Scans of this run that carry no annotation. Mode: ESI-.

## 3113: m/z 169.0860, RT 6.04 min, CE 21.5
71.049 12
125.096 100
169.086 40

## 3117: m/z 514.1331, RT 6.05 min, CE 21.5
99.924 100
156.958 10
164.915 10
199.850 50
200.858 83
252.995 9
355.156 54
408.073 11
439.086 11

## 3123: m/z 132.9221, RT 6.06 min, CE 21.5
100.932 7
115.919 100
116.919 4
132.922 21

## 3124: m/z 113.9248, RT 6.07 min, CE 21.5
68.994 53
69.998 47
97.930 11
113.925 100

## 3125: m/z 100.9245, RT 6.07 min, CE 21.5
83.929 1
100.924 100

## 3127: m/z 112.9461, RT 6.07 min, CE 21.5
68.994 100

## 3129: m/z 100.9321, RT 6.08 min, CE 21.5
74.051 1
100.932 100

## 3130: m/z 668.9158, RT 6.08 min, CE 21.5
149.825 44
165.189 51
218.996 100
223.003 57
252.189 46
273.874 57
305.985 54
343.683 52

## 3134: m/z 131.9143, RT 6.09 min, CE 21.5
99.924 17
100.932 5
115.919 100

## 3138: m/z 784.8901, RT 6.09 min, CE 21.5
100.932 15
115.919 44
158.974 100
325.202 5

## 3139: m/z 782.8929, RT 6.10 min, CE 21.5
70.020 17
100.932 16
115.919 49
158.974 100

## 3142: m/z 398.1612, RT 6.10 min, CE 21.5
89.925 14
97.930 52
98.938 21
103.030 15
113.925 31
142.928 39
353.164 100
380.792 16

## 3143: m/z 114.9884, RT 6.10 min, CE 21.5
68.994 27
97.930 9
99.924 100

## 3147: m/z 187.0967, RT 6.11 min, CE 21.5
97.930 6
98.938 9
99.924 15
113.925 19
115.919 6
125.096 40
142.897 5
142.928 6
143.898 4
158.892 10
159.893 10
187.097 100

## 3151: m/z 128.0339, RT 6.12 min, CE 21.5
51.429 17
70.477 58
70.482 81
128.034 100

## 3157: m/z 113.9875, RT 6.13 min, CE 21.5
68.994 100
69.998 81
97.930 20
113.987 17

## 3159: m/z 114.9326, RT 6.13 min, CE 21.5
68.994 19
97.930 11
99.924 63
114.933 100

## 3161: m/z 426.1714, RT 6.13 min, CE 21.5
99.924 62
100.932 18
115.919 37
144.922 50
381.173 100
420.299 7

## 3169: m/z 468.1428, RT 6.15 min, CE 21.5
60.967 10
212.910 100
295.799 10
355.158 82

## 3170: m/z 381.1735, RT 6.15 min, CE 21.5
58.081 1
75.900 1
82.089 1
116.927 8
158.847 1
161.894 1
273.209 2
294.314 2
381.174 100

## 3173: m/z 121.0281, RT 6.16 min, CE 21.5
69.974 16
69.979 18
89.039 3
121.028 100

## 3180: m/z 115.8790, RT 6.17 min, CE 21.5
99.924 100
115.880 6

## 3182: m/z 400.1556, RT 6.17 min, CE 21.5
99.924 63
100.932 16
115.919 40
116.927 4
144.922 44
355.158 100

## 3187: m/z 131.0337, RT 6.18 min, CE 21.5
54.050 7
87.044 26
99.924 94
113.925 100
131.033 12

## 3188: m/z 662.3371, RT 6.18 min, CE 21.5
69.016 100
100.932 12
115.919 23
158.974 56
268.127 5
280.162 4
381.173 11
430.662 5

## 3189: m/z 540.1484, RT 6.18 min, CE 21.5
73.084 12
99.924 100
150.850 13
199.850 62
200.858 78
219.972 11
381.174 44

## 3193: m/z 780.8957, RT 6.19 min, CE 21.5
100.932 15
115.919 45
156.980 7
158.974 100

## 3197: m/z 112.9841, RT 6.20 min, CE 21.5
68.994 100
69.476 4
112.984 10

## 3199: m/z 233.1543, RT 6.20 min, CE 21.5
63.201 1
69.528 23
79.560 1
80.193 1
83.049 3
97.268 2
99.007 1
107.418 1
133.426 1
156.294 1
195.409 2
233.154 100

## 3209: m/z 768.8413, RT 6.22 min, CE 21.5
100.932 18
101.999 7
115.919 60
116.920 7
144.922 100
251.004 5
279.233 7
371.061 6
622.617 7
626.014 6
678.680 6

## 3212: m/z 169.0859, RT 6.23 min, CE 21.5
71.048 10
74.920 9
104.101 7
125.059 7
125.096 100
169.086 32

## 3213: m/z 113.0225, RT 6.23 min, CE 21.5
68.994 100
69.082 5

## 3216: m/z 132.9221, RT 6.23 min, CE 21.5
100.932 7
115.919 100
132.922 20

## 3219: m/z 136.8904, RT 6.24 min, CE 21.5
93.033 17
136.890 100

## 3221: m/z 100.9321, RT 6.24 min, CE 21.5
78.076 1
83.929 1
100.932 100

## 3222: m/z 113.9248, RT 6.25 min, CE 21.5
68.994 41
69.998 38
97.930 10
113.925 100

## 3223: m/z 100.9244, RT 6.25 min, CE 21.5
99.924 42
100.896 1
100.902 1
100.924 62
100.932 100
100.964 1

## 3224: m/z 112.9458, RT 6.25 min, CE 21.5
68.994 100

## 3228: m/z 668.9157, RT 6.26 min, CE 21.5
69.064 45
69.068 100
105.886 7
120.156 5
128.051 6
353.356 6
402.842 6
407.145 7
472.074 6

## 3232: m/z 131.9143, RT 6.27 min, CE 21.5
99.924 26
100.932 5
115.919 100

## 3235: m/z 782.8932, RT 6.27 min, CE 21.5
100.932 18
115.919 37
158.974 100
219.209 4

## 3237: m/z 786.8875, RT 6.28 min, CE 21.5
100.932 12
115.919 31
158.974 100
556.089 4

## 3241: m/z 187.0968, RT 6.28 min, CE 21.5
97.930 17
98.938 12
99.924 14
113.925 34
125.096 44
142.897 6
142.928 6
158.892 10
159.893 10
187.097 100

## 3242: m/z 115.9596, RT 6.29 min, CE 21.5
99.924 100
115.960 8

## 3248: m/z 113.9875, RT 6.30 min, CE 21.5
68.994 100
69.998 81
97.930 25
113.988 22

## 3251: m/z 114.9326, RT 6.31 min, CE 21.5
68.994 14
97.930 9
99.924 68
114.933 100

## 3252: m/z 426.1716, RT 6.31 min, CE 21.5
99.924 68
100.932 19
115.919 44
116.927 6
144.922 50
381.174 100

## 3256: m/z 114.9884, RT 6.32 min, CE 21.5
68.994 20
97.930 10
99.924 100

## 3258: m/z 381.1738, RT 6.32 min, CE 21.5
70.011 9
115.919 1
116.927 7
240.060 1
337.184 2
369.174 1
381.173 100

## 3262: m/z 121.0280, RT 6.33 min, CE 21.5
68.025 3
94.029 4
96.084 4
110.876 3
114.949 3
121.028 100

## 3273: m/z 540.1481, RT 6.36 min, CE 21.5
63.001 10
99.924 100
177.807 14
199.850 73
200.858 80
381.172 60

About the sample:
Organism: Solanum lycopersicum
MS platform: Thermo Q Exactive Plus Orbitrap
Material: roots
Method: C30 reversed phase, negative mode
Treatment: hypoxia (48 h waterlogging)
Extract: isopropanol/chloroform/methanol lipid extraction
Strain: Moneymaker
Study: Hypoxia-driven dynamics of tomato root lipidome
